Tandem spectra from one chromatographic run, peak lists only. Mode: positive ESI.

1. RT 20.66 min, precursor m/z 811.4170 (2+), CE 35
666.0572: 273
680.0271: 958
681.0516: 171
722.6089: 186
736.1985: 701
736.9937: 999
788.0513: 163
1164.4116: 247
1165.4431: 203
1221.5071: 133

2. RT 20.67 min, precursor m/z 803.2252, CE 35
332.1135: 165
347.0878: 999
389.1685: 175
479.0956: 144
491.0519: 59
508.9092: 92
641.0328: 98
670.9066: 87

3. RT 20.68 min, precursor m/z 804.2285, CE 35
332.1849: 141
347.1113: 999
348.1148: 130
389.0588: 73
479.0523: 61
508.8954: 59
670.7813: 65

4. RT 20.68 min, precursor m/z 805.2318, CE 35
332.2189: 435
347.0630: 999
349.2652: 531
359.1023: 300
479.0880: 416
481.2280: 359
598.5431: 398
643.1245: 307
755.9123: 376
776.0975: 419

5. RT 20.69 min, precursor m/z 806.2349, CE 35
332.9442: 379
348.1552: 395
349.3433: 558
350.3453: 387
391.3118: 371
480.4944: 420
596.2596: 557
644.4141: 455
755.7637: 999
779.8708: 393

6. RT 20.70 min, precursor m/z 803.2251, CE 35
332.1730: 114
347.0931: 999
389.0818: 160
479.1557: 102
509.1081: 62
641.0284: 70

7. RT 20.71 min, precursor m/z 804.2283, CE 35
332.1082: 153
333.1225: 44
347.1318: 999
348.1271: 321
389.1587: 65
479.0240: 55
508.9018: 57
670.7682: 52

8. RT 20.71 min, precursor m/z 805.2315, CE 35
347.3000: 999
348.1946: 245
349.0081: 346
390.2326: 343
480.3224: 192
480.9304: 602
490.9197: 223
493.3067: 224
521.9011: 274
787.2354: 189

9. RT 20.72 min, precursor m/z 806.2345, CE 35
346.9901: 502
348.0710: 999
350.2911: 692
481.0932: 419
625.9227: 795
634.4570: 408
644.2691: 349
725.1389: 582
756.8389: 369
767.0908: 326

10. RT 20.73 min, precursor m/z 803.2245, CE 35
332.1910: 155
347.0338: 999
389.1420: 185
479.1791: 164
491.2131: 49
509.0028: 71
641.0135: 92
670.7481: 46

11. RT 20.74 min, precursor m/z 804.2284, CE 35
332.0591: 129
347.0640: 999
389.1934: 70
479.0871: 60
509.0853: 56
670.7849: 79

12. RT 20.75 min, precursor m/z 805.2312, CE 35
347.1541: 999
348.2758: 731
349.2513: 807
389.3849: 183
510.8403: 222
672.7121: 391
673.5582: 195
683.1349: 189
731.0629: 202
785.9053: 330

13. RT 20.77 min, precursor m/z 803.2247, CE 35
332.1179: 155
347.0596: 999
389.1772: 81
479.0286: 64
508.9138: 53
640.9438: 45
670.7589: 79

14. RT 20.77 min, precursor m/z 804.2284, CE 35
332.2200: 197
347.0923: 999
348.1774: 687
479.0272: 267
650.0927: 215
672.8693: 167
715.2577: 213
720.7221: 145
723.5954: 145
729.6287: 418

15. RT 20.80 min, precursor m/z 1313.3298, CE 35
916.4359: 999

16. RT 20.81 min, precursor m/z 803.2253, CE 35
332.0558: 145
347.0947: 999
389.1851: 56
479.1371: 60
508.8994: 80
670.6720: 63

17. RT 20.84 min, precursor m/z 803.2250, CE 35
332.1327: 157
347.1591: 999
389.2667: 59
479.1069: 54
508.9171: 62
640.8281: 82
670.9745: 68

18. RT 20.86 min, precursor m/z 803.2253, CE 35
332.2136: 161
347.1234: 999
389.1896: 87
479.0446: 81
640.9722: 44
729.4207: 40

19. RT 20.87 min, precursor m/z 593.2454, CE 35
263.2895: 145
381.2415: 999
395.3267: 154
417.4566: 133
493.3094: 378
512.0472: 188
561.1404: 287
575.8271: 356
577.1332: 145
578.0517: 428

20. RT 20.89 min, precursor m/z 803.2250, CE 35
332.0908: 166
347.1057: 999
389.1531: 71
479.2179: 68
641.1567: 48
670.7540: 125

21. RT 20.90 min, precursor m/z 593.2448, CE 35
198.0554: 191
360.0372: 382
372.7868: 203
381.2053: 999
395.1376: 195
417.1581: 365
473.8866: 400
545.6198: 437
561.7778: 229
575.1307: 594

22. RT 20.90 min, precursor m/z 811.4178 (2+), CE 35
666.0845: 227
679.7319: 336
680.4681: 422
723.0479: 160
736.5495: 999
737.3867: 195
788.1459: 148
1065.4106: 115
1164.4294: 195
1165.4847: 160

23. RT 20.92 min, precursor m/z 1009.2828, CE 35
332.0806: 362
338.9806: 398
347.0985: 999
389.2553: 430
500.9004: 708
509.1035: 254
791.1429: 225
846.8943: 398
865.4054: 258
971.2665: 383

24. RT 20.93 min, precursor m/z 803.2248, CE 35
332.1212: 108
347.2141: 999
389.1782: 62
479.2662: 73
490.9982: 81
729.3958: 68
749.2059: 41

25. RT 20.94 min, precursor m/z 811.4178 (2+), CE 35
666.1110: 336
679.7590: 435
680.4278: 700
722.7161: 273
736.3333: 742
737.0143: 999
788.4945: 209
1164.4041: 318
1165.4441: 270
1221.4866: 150

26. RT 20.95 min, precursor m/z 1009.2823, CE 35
331.0163: 180
332.0093: 432
338.9467: 262
347.0972: 999
501.0502: 390
675.8332: 169
847.0231: 172
858.9625: 156
951.3140: 151
965.6047: 180

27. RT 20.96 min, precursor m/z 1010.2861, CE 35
347.3539: 540
785.7233: 350
800.7870: 511
916.5010: 450
923.6403: 361
934.2378: 361
952.8002: 471
973.3992: 282
991.1853: 999
993.1451: 496

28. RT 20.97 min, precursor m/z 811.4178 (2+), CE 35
666.1104: 374
680.0488: 972
680.9001: 230
722.6569: 276
736.2746: 661
736.9720: 999
788.4899: 192
1164.4421: 286
1165.4675: 207
1221.4636: 167

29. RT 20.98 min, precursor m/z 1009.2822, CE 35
332.3491: 82
339.1207: 315
346.9386: 999
389.1760: 118
501.2314: 80
509.1815: 127
649.3701: 86
652.4592: 90
846.9375: 140
991.6614: 74

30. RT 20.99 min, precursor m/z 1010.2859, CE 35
332.9993: 385
371.2051: 403
444.9788: 588
717.3474: 469
747.0125: 799
865.7578: 999
909.1892: 527
930.2362: 390
943.9899: 477
971.2720: 857

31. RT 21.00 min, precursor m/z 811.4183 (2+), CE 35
665.8132: 104
666.4885: 134
680.0439: 639
680.9065: 156
722.9586: 154
736.5900: 999
737.4648: 204
788.0849: 151
1164.4144: 185
1165.4059: 170

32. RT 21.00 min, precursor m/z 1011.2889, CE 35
611.1309: 159
692.1711: 376
729.0942: 193
805.3285: 177
823.4760: 528
879.3905: 145
945.7982: 162
960.3003: 354
975.0947: 999
980.0093: 163

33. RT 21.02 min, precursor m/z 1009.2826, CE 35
339.0631: 552
347.2463: 999
500.9584: 520
917.0159: 264
932.4696: 242
960.7324: 324
961.5507: 371
971.1360: 607
973.3862: 460
991.2700: 225

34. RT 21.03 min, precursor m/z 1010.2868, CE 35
342.9185: 454
440.2185: 352
597.2284: 229
635.0048: 497
696.9619: 420
717.3740: 249
825.3779: 224
976.6349: 999
978.1777: 490
991.8081: 342

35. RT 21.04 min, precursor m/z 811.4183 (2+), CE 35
666.0931: 221
680.0185: 636
680.9150: 159
722.9725: 164
736.5682: 999
737.5087: 192
788.5092: 115
1164.4512: 181
1165.3822: 136
1221.5081: 93

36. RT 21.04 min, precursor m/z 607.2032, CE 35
363.1900: 95
395.2423: 999

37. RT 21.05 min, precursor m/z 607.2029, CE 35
363.1324: 87
395.1782: 999

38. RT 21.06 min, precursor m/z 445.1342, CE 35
177.1802: 999
254.0569: 105
269.0683: 528
285.0480: 135
314.1526: 142
335.0851: 257
353.1379: 897
356.0340: 108
416.1068: 109
426.7192: 877

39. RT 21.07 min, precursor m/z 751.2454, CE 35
291.1578: 291
311.2121: 522
315.1295: 226
323.1620: 999
325.1666: 712
347.1674: 221
401.2299: 580
523.1490: 313
540.9861: 382
559.0496: 960

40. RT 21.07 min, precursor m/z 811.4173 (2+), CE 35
666.0876: 221
680.0340: 745
680.8214: 107
722.3245: 102
722.9492: 123
736.5700: 999
737.4378: 163
788.0923: 148
1164.4481: 171
1165.4539: 160

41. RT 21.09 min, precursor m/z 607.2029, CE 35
363.0811: 122
395.1554: 999

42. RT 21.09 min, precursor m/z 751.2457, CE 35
311.1241: 619
323.1290: 872
325.0466: 463
335.2197: 251
347.1530: 216
377.0878: 196
401.1992: 170
523.1172: 264
541.0754: 215
558.9702: 999

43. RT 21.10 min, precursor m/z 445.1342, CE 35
177.1626: 999
268.9033: 289
324.3050: 301
352.9734: 803
355.0376: 161
356.3173: 378
400.2350: 122
409.2497: 141
426.3184: 725
427.1458: 172

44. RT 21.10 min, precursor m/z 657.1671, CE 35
333.1898: 999
391.9932: 350
479.9814: 155
481.1096: 560
494.8557: 144
521.8021: 116
535.0439: 157
597.5539: 177
638.2171: 111
642.3181: 152

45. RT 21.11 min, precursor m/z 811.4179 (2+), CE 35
666.0221: 241
679.7568: 300
680.5095: 555
722.6011: 186
736.5571: 999
737.5016: 177
788.3911: 141
1164.4926: 208
1165.4993: 138
1221.5513: 89

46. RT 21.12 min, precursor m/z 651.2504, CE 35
253.1048: 194
307.0712: 92
368.9968: 98
399.3019: 185
415.2241: 94
425.2017: 153
457.2407: 999
619.1922: 579
624.0335: 333
633.2084: 280

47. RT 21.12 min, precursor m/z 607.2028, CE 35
363.1663: 73
395.1589: 999

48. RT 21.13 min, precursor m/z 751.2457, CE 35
311.0609: 541
323.2316: 999
325.2799: 552
335.1861: 227
401.1090: 217
505.0049: 279
523.0887: 613
541.1099: 344
559.0424: 768
723.8007: 240

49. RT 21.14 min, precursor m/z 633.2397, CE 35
191.1941: 158
209.2446: 999
242.1848: 99
292.1848: 58
377.6704: 77
477.0571: 133
560.7006: 89
588.2856: 66
601.1252: 105
615.1252: 235

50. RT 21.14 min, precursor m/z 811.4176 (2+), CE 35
666.1082: 233
679.7440: 293
680.4647: 538
722.3736: 117
723.0854: 119
736.5759: 999
737.3819: 267
788.0611: 161
1164.4297: 182
1165.4248: 157

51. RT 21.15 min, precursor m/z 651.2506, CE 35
291.1046: 130
399.1357: 637
457.2612: 929
486.3522: 201
488.0884: 155
614.2007: 152
615.4565: 161
617.7969: 278
619.1226: 999
633.3109: 158

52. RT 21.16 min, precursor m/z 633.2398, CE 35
190.9743: 65
209.1820: 999
457.1325: 125
502.2604: 96
519.7148: 54
559.5912: 95
588.5983: 64
600.6765: 44
604.5955: 52
615.2018: 339

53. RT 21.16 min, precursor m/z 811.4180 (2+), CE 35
666.0883: 307
679.7160: 568
680.4747: 773
723.0087: 158
736.3133: 936
736.9584: 999
788.1571: 261
1164.4551: 291
1165.4858: 247
1221.5126: 167

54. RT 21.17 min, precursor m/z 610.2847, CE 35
195.1635: 179
365.1928: 121
368.1785: 111
397.1802: 937
398.2230: 234
436.2116: 119
448.2036: 999
449.1797: 242
577.2646: 245
578.3193: 91

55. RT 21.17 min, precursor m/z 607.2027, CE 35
363.3627: 72
395.1749: 999
396.1855: 42

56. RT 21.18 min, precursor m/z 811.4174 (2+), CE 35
666.1049: 233
680.0624: 716
680.8962: 135
722.5912: 164
736.5704: 999
737.5131: 199
788.1457: 191
1164.4558: 215
1165.4980: 169
1221.4458: 98

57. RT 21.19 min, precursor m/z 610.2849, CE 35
195.1223: 180
236.1416: 86
365.2165: 122
368.3212: 95
397.2386: 954
398.2136: 221
436.1937: 130
448.1922: 999
449.1496: 193
577.1576: 199

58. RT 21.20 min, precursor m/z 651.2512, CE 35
381.4005: 131
399.0889: 224
431.2493: 212
439.1026: 139
457.1976: 999
575.0870: 225
577.9436: 117
615.6680: 128
619.1606: 647
633.3611: 247

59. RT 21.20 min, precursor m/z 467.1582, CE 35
161.0730: 221
207.1668: 673
224.9087: 999
305.0887: 321
337.3558: 653
390.7956: 229
438.3708: 320
448.3424: 306
449.2031: 440
458.3577: 483

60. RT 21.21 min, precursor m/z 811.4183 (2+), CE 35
666.4037: 226
680.0600: 879
681.0496: 220
723.0340: 218
736.2433: 374
736.9306: 999
788.2273: 181
1164.4359: 146
1165.4133: 260
1222.4872: 126

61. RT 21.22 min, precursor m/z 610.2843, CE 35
195.1216: 188
236.1016: 98
365.2192: 147
368.1952: 117
397.1949: 965
398.1957: 242
436.2526: 115
448.1564: 999
449.1509: 238
577.2128: 241

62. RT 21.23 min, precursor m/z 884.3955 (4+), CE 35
845.5657: 573
866.0590: 424
868.9863: 557
1081.8639: 568
1108.9186: 643
1127.1873: 686
1130.4974: 999
1131.3678: 481
1136.7533: 642
1146.6638: 548

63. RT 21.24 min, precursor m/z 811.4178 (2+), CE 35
666.0665: 274
679.7021: 384
680.4702: 661
722.6661: 197
736.2369: 577
736.9899: 999
788.5025: 139
1164.4301: 200
1165.4250: 238
1222.4636: 123

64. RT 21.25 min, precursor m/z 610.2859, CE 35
195.1396: 182
236.1240: 96
365.2135: 133
368.1477: 115
397.1699: 922
398.1951: 248
436.1215: 135
448.2127: 999
449.2751: 225
577.2233: 230

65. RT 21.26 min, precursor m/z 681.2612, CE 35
514.2856: 398
519.7053: 510
618.6223: 347
619.3057: 999
620.8096: 380
655.9982: 351
662.6898: 679
663.3872: 457
666.7492: 846
668.0065: 351

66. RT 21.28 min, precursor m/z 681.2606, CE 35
433.1768: 332
494.8885: 535
548.6856: 361
610.1711: 426
611.8981: 448
613.6473: 543
624.7504: 413
633.5630: 383
658.0563: 999
663.3391: 352

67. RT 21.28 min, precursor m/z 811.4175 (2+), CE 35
666.0278: 217
679.7208: 330
680.4608: 379
722.6931: 187
736.5518: 999
737.5096: 165
788.0432: 153
1164.4753: 173
1165.4877: 116
1221.4756: 122

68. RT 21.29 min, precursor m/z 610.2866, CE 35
195.1152: 213
236.1017: 99
365.2098: 150
368.1575: 124
397.1873: 985
398.2007: 280
436.0540: 135
448.2001: 999
449.2758: 266
577.2458: 250

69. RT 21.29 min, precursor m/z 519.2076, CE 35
251.2572: 162
271.1706: 124
307.2542: 130
325.3041: 234
343.2109: 239
344.3626: 217
426.9839: 124
439.3439: 167
475.2278: 160
501.2236: 999

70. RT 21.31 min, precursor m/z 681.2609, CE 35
485.9011: 372
512.7621: 447
593.7563: 392
613.3049: 434
622.1390: 603
623.0115: 759
633.2853: 999
656.8114: 640
659.8423: 415
662.9813: 764

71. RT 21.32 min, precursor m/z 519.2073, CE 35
226.2866: 174
251.2904: 323
307.0685: 319
322.3168: 140
325.3245: 514
339.3944: 284
342.9529: 670
432.9225: 134
501.2019: 999
505.1677: 146

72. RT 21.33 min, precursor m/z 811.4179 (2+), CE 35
666.0959: 318
680.0496: 760
680.9924: 112
722.3436: 106
723.0547: 109
736.5394: 999
737.4028: 195
788.0864: 143
1164.4866: 222
1165.5059: 140

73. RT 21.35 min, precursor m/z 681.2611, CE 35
249.1491: 584
349.3751: 528
379.2731: 500
535.4835: 627
551.1549: 522
635.1634: 610
637.2057: 999
647.5625: 758
663.1243: 439
664.2210: 459

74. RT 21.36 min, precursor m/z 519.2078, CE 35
251.1111: 298
340.9843: 312
344.1967: 253
371.1650: 596
441.2513: 177
448.4569: 151
471.0894: 658
475.1866: 226
501.0108: 999
505.2364: 158

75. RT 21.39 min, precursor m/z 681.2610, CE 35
301.2376: 522
481.2932: 465
512.6198: 433
521.9722: 497
559.7122: 999
566.3859: 691
610.3807: 714
611.7267: 680
628.1154: 433
662.3863: 902

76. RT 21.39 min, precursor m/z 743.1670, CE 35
318.0735: 152
333.0480: 999
375.1653: 42
494.9983: 43
709.2718: 40
724.9432: 43

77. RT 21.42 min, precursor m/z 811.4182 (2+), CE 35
666.0463: 384
679.7869: 665
680.4631: 678
722.5678: 258
736.2894: 947
737.0084: 999
788.0923: 282
1164.4868: 295
1165.4666: 301
1221.3866: 171

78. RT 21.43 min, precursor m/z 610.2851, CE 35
195.1049: 190
236.2714: 86
365.2441: 141
368.0891: 122
397.2247: 999
398.2217: 210
436.1385: 120
448.1379: 927
449.1840: 220
577.1826: 222

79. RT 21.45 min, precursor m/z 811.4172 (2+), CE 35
666.0802: 239
680.0660: 705
681.0047: 122
723.0965: 105
736.5821: 999
737.5001: 188
788.0947: 142
1065.3225: 111
1164.4694: 202
1165.4727: 171

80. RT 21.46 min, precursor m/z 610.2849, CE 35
195.1305: 175
236.1803: 82
365.2263: 149
368.2204: 97
397.1866: 999
398.3212: 232
436.1287: 138
448.1555: 993
449.2354: 209
577.1760: 238

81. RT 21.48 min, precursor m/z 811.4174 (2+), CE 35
666.0412: 202
680.0634: 668
680.9806: 117
722.5471: 145
736.5589: 999
737.4471: 156
788.0587: 156
1164.4260: 205
1165.4520: 156
1221.5187: 130

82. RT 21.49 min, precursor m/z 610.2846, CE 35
195.1482: 174
236.1414: 90
365.2393: 135
368.1446: 118
397.1898: 963
398.2204: 240
436.0963: 122
448.1835: 999
449.3029: 240
577.2231: 228

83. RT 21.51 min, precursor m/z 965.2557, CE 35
286.1300: 343
316.8707: 419
318.1740: 309
333.1974: 999
339.0524: 641
374.9035: 376
465.1254: 852
832.9134: 548
887.8648: 259
946.5430: 541

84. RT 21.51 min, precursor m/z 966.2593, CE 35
334.0396: 603
465.4363: 805
466.2480: 586
540.2349: 733
820.8785: 579
834.1271: 546
852.8367: 390
870.4486: 455
948.1003: 999
951.6590: 333

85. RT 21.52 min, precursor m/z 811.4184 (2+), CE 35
666.0544: 297
679.7270: 394
680.4448: 601
722.9933: 153
736.2259: 590
737.0082: 999
788.0953: 189
1164.3810: 238
1165.4471: 228
1222.4666: 137

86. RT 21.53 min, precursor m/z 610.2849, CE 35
195.1437: 171
236.1829: 89
365.2475: 138
368.1899: 110
397.2520: 999
398.3102: 240
436.0869: 141
448.1581: 993
449.1546: 234
577.2047: 235

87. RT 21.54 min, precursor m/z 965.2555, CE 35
318.1498: 280
332.3095: 308
333.1036: 999
339.0878: 748
375.1716: 826
464.9974: 865
627.0738: 364
820.6554: 236
862.5706: 206
946.5032: 267

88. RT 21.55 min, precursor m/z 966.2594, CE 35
333.2228: 623
334.1830: 374
339.0237: 347
465.1742: 813
466.3214: 658
710.6951: 393
852.7435: 349
879.7925: 340
893.2742: 999
951.2054: 486

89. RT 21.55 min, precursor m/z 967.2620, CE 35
358.1520: 640
514.2188: 481
531.2026: 566
697.8189: 333
771.3147: 999
786.5040: 326
856.4579: 285
894.5353: 425
934.3769: 761
949.1262: 331

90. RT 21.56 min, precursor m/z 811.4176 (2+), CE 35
666.0540: 239
679.7202: 310
680.4327: 510
722.6194: 211
736.5970: 999
737.4528: 193
788.4459: 129
1164.4341: 206
1165.4530: 196
1221.4430: 113

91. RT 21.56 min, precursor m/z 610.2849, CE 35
195.1231: 163
236.2251: 98
365.1918: 136
368.1114: 105
397.2062: 955
398.2459: 230
436.2086: 123
448.1876: 999
449.2159: 217
577.2166: 208

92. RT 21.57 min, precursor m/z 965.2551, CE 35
318.1739: 310
332.1837: 349
333.1575: 999
339.0328: 808
375.1855: 568
465.0880: 906
495.0643: 348
627.0612: 458
928.8773: 261
946.6087: 309

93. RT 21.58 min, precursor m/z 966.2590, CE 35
318.0167: 575
346.2232: 408
373.1802: 328
375.1057: 275
438.3565: 292
448.1486: 279
465.2212: 461
466.2234: 676
598.3517: 570
949.9981: 999

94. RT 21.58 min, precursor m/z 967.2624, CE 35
393.3372: 618
600.5475: 721
718.3973: 579
723.4365: 754
729.5266: 777
739.7920: 999
763.8472: 531
818.8798: 428
853.7711: 848
856.7602: 529

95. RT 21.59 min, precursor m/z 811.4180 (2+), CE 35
666.1306: 214
679.7547: 360
680.4468: 412
722.3443: 110
722.9925: 142
736.5245: 999
737.5012: 169
788.1462: 166
1164.4609: 199
1165.4758: 146

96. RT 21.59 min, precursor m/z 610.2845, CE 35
195.1006: 176
236.1099: 89
365.2132: 140
368.1612: 110
397.2116: 912
398.1763: 240
436.0728: 134
448.2038: 999
449.2023: 205
577.2471: 220

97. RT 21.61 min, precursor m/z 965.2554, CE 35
333.0427: 971
339.0003: 454
464.8958: 623
856.6081: 358
873.2995: 252
904.1971: 234
937.2274: 233
943.3272: 999
947.3598: 265
948.8007: 355

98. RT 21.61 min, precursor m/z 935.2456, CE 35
309.1558: 565
333.1260: 720
374.9758: 971
465.1625: 999
627.3378: 280
640.5913: 410
641.3000: 291
802.5734: 678
902.6999: 366
916.1503: 584

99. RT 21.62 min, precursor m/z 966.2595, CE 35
333.1313: 444
334.2309: 443
339.0391: 360
621.5631: 365
747.9290: 271
767.2097: 261
786.3792: 264
802.3533: 538
904.8118: 305
912.2111: 999

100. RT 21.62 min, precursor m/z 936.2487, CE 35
318.3475: 846
333.0598: 576
438.5081: 541
465.2772: 583
818.4778: 784
867.1318: 481
872.4307: 903
886.6819: 662
892.8510: 760
921.3381: 999

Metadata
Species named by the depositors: Spinacia oleracea
Acquired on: LTQ-FT (Thermo Fisher Scientific)
Sample: cultivar: Nihon; tissue: leaf; organism: Spinacia oleracea
Repository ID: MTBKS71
